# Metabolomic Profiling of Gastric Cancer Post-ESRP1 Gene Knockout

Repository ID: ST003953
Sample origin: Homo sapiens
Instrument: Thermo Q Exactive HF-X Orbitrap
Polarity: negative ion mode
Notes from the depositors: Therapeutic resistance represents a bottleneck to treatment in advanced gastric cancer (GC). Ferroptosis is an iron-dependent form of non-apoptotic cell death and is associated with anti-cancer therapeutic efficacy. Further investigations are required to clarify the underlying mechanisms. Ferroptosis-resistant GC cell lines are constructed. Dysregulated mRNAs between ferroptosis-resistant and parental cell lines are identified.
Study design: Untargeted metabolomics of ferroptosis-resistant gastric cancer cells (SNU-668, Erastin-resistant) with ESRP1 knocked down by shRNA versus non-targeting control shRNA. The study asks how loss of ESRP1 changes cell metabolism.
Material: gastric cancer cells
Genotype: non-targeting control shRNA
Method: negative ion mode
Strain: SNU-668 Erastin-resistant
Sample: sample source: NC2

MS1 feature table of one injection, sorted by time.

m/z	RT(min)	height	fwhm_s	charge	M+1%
190.9278	0.01	6.6e7	1	1	3
336.8585	0.01	2.5e7	1	-	-
146.9377	0.01	2.2e7	1	1	2
326.8296	0.01	1.4e7	1	-	-
123.9454	0.01	6.2e6	1	-	-
103.9191	0.01	4.8e6	1	-	-
328.8264	0.01	4.2e6	1	-	-
188.9324	0.01	4.1e6	1	-	-
318.7977	0.01	3.9e6	1	-	-
308.8636	0.02	2.0e7	1	1	7
298.8347	0.02	1.0e7	1	-	-
316.8007	0.02	6.4e6	1	-	-
102.9477	0.02	4.7e6	1	-	-
197.8891	0.02	4.1e6	1	-	-
160.8412	0.03	2.4e7	2	1	3
164.8353	0.03	7.5e6	2	1	3
91.0025	0.05	3.7e7	3	-	-
116.9275	0.06	3.6e7	2	-	-
205.8391	0.06	1.2e7	22	-	-
207.8362	0.06	1.1e7	22	-	-
197.8074	0.07	3.4e7	22	1	3
195.8103	0.08	2.7e7	22	1	3
116.9274	0.09	5.9e7	1	-	-
115.9197	0.09	5.5e6	7	1	8
201.8014	0.09	4.0e6	22	1	3
117.9276	0.09	7.1e6	7	1	8
91.0025	0.11	3.9e7	2	-	-
158.9777	0.13	9.8e6	11	-	-
148.9488	0.13	5.4e6	13	-	-
91.0025	0.15	4.0e7	2	-	-
96.9590	0.19	6.7e6	12	-	-
91.0025	0.21	3.8e7	5	-	-
89.0233	0.23	1.4e7	2	-	-
96.9590	0.24	6.5e6	3	-	-
96.9590	0.27	6.2e6	3	-	-
89.0233	0.32	1.4e7	1	-	-
91.0026	0.33	3.4e7	2	-	-
89.0233	0.33	1.5e7	2	-	-
96.9590	0.34	6.5e6	6	-	-
138.9199	0.39	3.9e6	3	1	14
148.9488	0.40	1.5e7	3	1	12
272.9588	0.40	1.1e7	2	1	26
262.9299	0.40	7.2e6	2	1	25
162.8382	0.40	6.2e6	2	1	3
158.9777	0.40	3.8e7	3	1	2
159.9783	0.40	4.7e6	3	1	15
130.9826	0.41	5.4e6	3	1	14
226.9655	0.41	1.5e7	1	1	13
362.9405	0.41	9.6e6	1	1	17
294.9531	0.41	9.1e6	2	1	14
248.9602	0.42	1.7e7	2	1	5
316.9475	0.42	1.2e7	2	1	6
180.9723	0.42	1.1e7	2	1	4
332.9216	0.42	6.2e6	2	1	6
384.9349	0.42	5.1e6	1	-	-
400.9087	0.42	4.0e6	2	-	-
112.9846	0.42	9.1e7	2	1	2
78.9579	0.42	9.2e6	1	-	-
264.9343	0.42	5.9e6	2	-	-
213.0852	0.42	5.4e6	3	1	9
164.9563	0.43	3.2e7	2	1	1
254.9262	0.43	1.1e7	1	-	-
128.9586	0.43	9.4e6	3	1	2
232.9441	0.43	8.5e6	1	-	-
322.9135	0.43	6.0e6	2	-	-
270.9003	0.43	5.7e6	1	-	-
338.8873	0.43	5.1e6	1	-	-
96.9685	0.43	1.1e8	2	-	-
92.9269	0.43	1.5e7	1	-	-
94.9239	0.43	1.0e7	2	-	-
244.8974	0.43	4.8e6	2	-	-
180.9303	0.43	4.4e6	2	-	-
102.9558	0.45	4.0e7	2	-	-
104.9528	0.45	1.4e7	2	-	-
172.0220	0.45	1.1e7	2	-	-
118.9297	0.45	8.8e6	2	-	-
222.0492	0.45	4.7e6	1	-	-
145.0973	0.45	4.2e6	4	-	-
225.0612	0.45	3.9e6	2	-	-
92.9269	0.45	8.5e7	8	-	-
104.0342	0.45	2.3e7	2	1	3
108.9009	0.45	2.0e7	2	-	-
110.8979	0.45	1.3e7	5	-	-
161.9931	0.45	5.7e6	2	-	-
154.0613	0.46	7.3e7	2	1	7
131.0452	0.46	5.0e7	3	1	5
170.9014	0.46	7.5e6	11	-	-
124.0063	0.46	4.2e6	3	-	-
113.0346	0.46	4.2e6	3	-	-
189.0041	0.46	4.0e6	2	-	-
152.8828	0.46	4.0e6	8	-	-
150.8857	0.46	3.9e6	8	-	-
132.0292	0.47	6.1e7	3	1	5
145.0609	0.47	3.3e7	3	1	6
168.0423	0.47	2.4e7	3	1	4
215.0323	0.47	1.6e7	3	1	5
218.0349	0.47	1.6e7	3	1	6
118.0499	0.47	1.5e7	2	1	4
102.0549	0.47	9.5e6	2	-	-
161.0559	0.47	5.8e6	2	-	-
